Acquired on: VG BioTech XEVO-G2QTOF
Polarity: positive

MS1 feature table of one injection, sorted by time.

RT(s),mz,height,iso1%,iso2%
46,337.978,5.1e2,-,-
46,74.532,4.7e2,-,-
46,584.393,4.2e2,-,-
46,69.984,4.0e2,-,-
46,955.334,3.9e2,-,-
46,897.842,3.9e2,-,-
46,1097.807,3.9e2,86,-
46,813.347,3.9e2,-,-
46,470.917,9.3e2,-,-
46,870.835,9.0e2,-,-
46,926.827,7.6e2,63,-
46,841.847,6.9e2,-,-
46,812.856,6.9e2,-,-
46,454.903,6.4e2,-,-
46,74.033,5.9e2,-,-
46,912.331,4.8e2,-,-
46,645.882,4.7e2,-,-
46,982.818,4.5e2,-,-
46,741.371,4.0e2,-,-
46,899.845,3.7e2,-,-
46,1070.808,3.7e2,-,-
46,172.978,3.7e2,-,-
46,228.970,9.9e2,-,-
46,66.021,9.8e2,-,-
46,288.959,9.2e2,-,-
46,727.870,6.7e2,-,-
46,840.842,6.2e2,-,-
46,538.888,5.9e2,-,-
46,583.394,5.4e2,-,-
46,606.861,4.4e2,-,-
46,554.902,4.3e2,-,-
46,500.899,4.1e2,-,-
46,699.374,3.7e2,-,-
46,810.847,3.7e2,107,-
46,287.961,9.4e2,-,-
46,867.848,7.3e2,-,-
46,726.876,7.3e2,-,-
46,100.025,6.6e2,-,-
46,683.880,5.1e2,-,-
46,198.942,4.0e2,-,-
46,501.913,3.9e2,-,-
46,185.972,3.9e2,-,-
46,969.819,3.9e2,85,-
46,538.878,3.7e2,-,-
46,94.547,3.6e2,-,-
46,107.002,9.7e2,-,-
46,528.905,7.1e2,-,-
46,756.872,6.5e2,-,-
46,855.848,6.5e2,-,-
46,725.867,5.9e2,-,-
46,783.860,4.8e2,79,-
46,213.917,4.8e2,-,-
46,670.882,4.5e2,-,-
46,911.849,4.4e2,-,-
46,926.337,4.3e2,-,-
46,587.896,4.3e2,-,-
46,898.339,3.7e2,131,-
47,157.017,8.4e2,-,-
47,753.871,6.5e2,-,-
47,696.872,6.2e2,-,-
47,336.921,4.3e2,-,-
47,299.945,4.2e2,-,-
47,698.378,3.9e2,-,-
47,725.877,7.4e2,-,-
47,158.014,6.7e2,-,-
47,698.866,6.0e2,59,74
47,471.916,5.6e2,-,-
47,266.019,5.3e2,-,-
47,869.341,4.8e2,-,-
47,914.347,3.7e2,-,-
47,254.946,3.7e2,-,-
47,586.896,7.8e2,-,-
47,140.964,5.9e2,-,-
47,925.836,5.7e2,-,-
47,912.836,5.6e2,-,-
47,267.016,5.4e2,-,-
47,871.341,4.8e2,117,-
47,956.831,4.5e2,-,-
47,528.891,4.4e2,-,-
47,813.870,4.2e2,-,-
47,231.927,4.1e2,-,-
47,357.933,3.8e2,-,-
47,83.537,3.7e2,-,-
47,423.956,6.5e2,-,-
47,697.888,5.4e2,-,-
47,926.816,4.4e2,-,-
47,500.915,4.3e2,-,-
47,927.824,4.1e2,-,-
47,468.916,1.0e3,-,-
47,414.926,6.2e2,-,-
47,536.890,5.4e2,-,-
47,387.934,4.8e2,-,-
47,869.331,4.4e2,-,-
47,288.969,4.3e2,-,-
47,669.872,4.3e2,-,-
47,868.869,4.2e2,-,-
47,899.828,3.7e2,56,-
47,355.935,8.4e2,-,-
47,107.000,5.1e2,-,-
47,123.041,5.0e2,-,-
